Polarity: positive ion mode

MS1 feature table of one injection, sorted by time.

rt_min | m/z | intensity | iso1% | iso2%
8.15 | 788.551 | 9.0e3 | - | -
8.15 | 846.530 | 8.1e3 | 31 | -
8.15 | 236.070 | 7.3e3 | - | -
8.15 | 855.567 | 6.7e3 | - | -
8.15 | 721.470 | 6.4e3 | - | -
8.15 | 670.419 | 4.9e3 | - | -
8.15 | 872.534 | 4.9e3 | 32 | -
8.15 | 719.460 | 4.4e3 | 49 | -
8.15 | 778.820 | 4.2e3 | - | -
8.15 | 739.583 | 4.0e3 | - | -
8.16 | 651.563 | 1.5e4 | 44 | -
8.16 | 261.130 | 8.5e3 | - | -
8.16 | 349.181 | 4.6e3 | - | -
8.16 | 776.524 | 4.2e3 | - | -
8.17 | 433.268 | 5.2e3 | - | -
8.17 | 398.308 | 4.4e3 | - | -
8.18 | 893.557 | 4.1e3 | - | -
8.18 | 612.435 | 2.3e4 | 28 | 21
8.18 | 719.628 | 7.1e3 | 47 | -
8.18 | 572.370 | 4.1e3 | - | -
8.19 | 550.391 | 4.9e3 | - | -
8.20 | 590.452 | 1.3e4 | 35 | 22
8.21 | 236.073 | 6.4e3 | - | -
8.21 | 812.607 | 4.5e3 | - | -
8.22 | 310.309 | 3.2e4 | 19 | -
8.22 | 351.288 | 8.8e3 | 19 | -
8.22 | 136.021 | 5.8e3 | - | -
8.22 | 291.265 | 4.8e3 | - | -
8.23 | 451.317 | 1.7e4 | 28 | 5
8.24 | 494.563 | 8.4e3 | 36 | -
8.24 | 357.137 | 7.6e3 | - | -
8.24 | 421.234 | 4.4e3 | - | -
8.24 | 383.203 | 1.3e4 | - | -
8.26 | 341.303 | 7.8e3 | 23 | -
8.26 | 194.153 | 1.7e4 | - | -
8.27 | 734.567 | 5.8e3 | - | -
8.27 | 343.286 | 4.0e3 | - | -
8.28 | 428.332 | 5.2e3 | - | -
8.30 | 236.070 | 6.6e3 | - | -
8.30 | 336.325 | 5.9e3 | 26 | -
8.30 | 610.575 | 4.3e3 | 39 | -
8.30 | 217.104 | 8.8e3 | - | -
8.30 | 472.361 | 5.3e3 | - | -
8.31 | 340.231 | 5.0e3 | - | -
8.31 | 354.284 | 7.1e3 | 29 | -
8.32 | 727.577 | 4.4e3 | - | -
8.32 | 280.095 | 4.1e3 | - | -
8.33 | 229.139 | 9.0e3 | - | -
8.34 | 428.333 | 5.4e3 | - | -
8.34 | 247.167 | 4.8e3 | - | -
8.36 | 534.390 | 5.9e3 | 27 | -
8.37 | 381.296 | 5.3e3 | - | -
8.37 | 312.090 | 5.8e3 | 14 | 21
8.38 | 425.213 | 1.3e4 | 23 | -
8.38 | 779.538 | 5.9e3 | - | -
8.39 | 685.433 | 1.3e4 | 41 | -
8.39 | 633.146 | 5.2e3 | 53 | 40
8.39 | 236.073 | 6.2e3 | - | -
8.41 | 248.055 | 4.5e3 | - | -
8.43 | 406.265 | 5.9e3 | - | -
8.44 | 522.597 | 1.0e4 | 38 | -
8.44 | 663.453 | 1.9e4 | - | -
8.45 | 166.104 | 7.1e3 | - | -
8.45 | 776.585 | 4.2e3 | - | -
8.46 | 708.505 | 1.6e4 | 41 | 11
8.46 | 236.070 | 6.9e3 | 13 | -
8.46 | 217.104 | 9.7e3 | - | -
8.46 | 733.560 | 5.8e3 | - | -
8.47 | 247.167 | 4.9e3 | - | -
8.47 | 737.515 | 4.8e3 | 50 | -
8.48 | 688.533 | 1.7e4 | 34 | 9
8.48 | 693.487 | 9.0e3 | 36 | 9
8.48 | 665.459 | 4.5e3 | - | -
8.50 | 644.507 | 2.0e4 | 38 | 8
8.50 | 649.464 | 1.6e4 | 35 | 8
8.51 | 280.097 | 7.6e3 | - | -
8.51 | 316.932 | 6.8e3 | - | -
8.51 | 310.306 | 4.6e3 | - | -
8.51 | 167.993 | 4.5e3 | - | -
8.52 | 561.413 | 3.2e4 | 30 | 7
8.52 | 605.439 | 2.9e4 | 29 | -
8.52 | 600.482 | 2.0e4 | 31 | -
8.52 | 556.454 | 1.7e4 | 32 | 7
8.52 | 229.139 | 9.3e3 | - | -
8.52 | 149.081 | 5.1e3 | - | -
8.52 | 512.432 | 6.2e3 | 33 | -
8.52 | 427.306 | 5.9e3 | - | -
8.52 | 584.489 | 5.6e3 | 38 | -
8.53 | 517.385 | 2.4e4 | 30 | 5
8.53 | 473.359 | 9.9e3 | 26 | -
8.53 | 512.424 | 5.6e3 | - | -
8.53 | 540.461 | 5.6e3 | 38 | -
8.53 | 621.437 | 4.2e3 | - | -
8.55 | 415.221 | 7.5e3 | - | -
8.56 | 762.595 | 6.0e3 | - | -
8.58 | 150.102 | 4.9e3 | - | -
8.58 | 166.106 | 6.7e3 | - | -
8.59 | 413.471 | 2.2e4 | - | -
8.59 | 149.022 | 1.4e4 | - | -
8.59 | 429.238 | 7.3e3 | 23 | 13
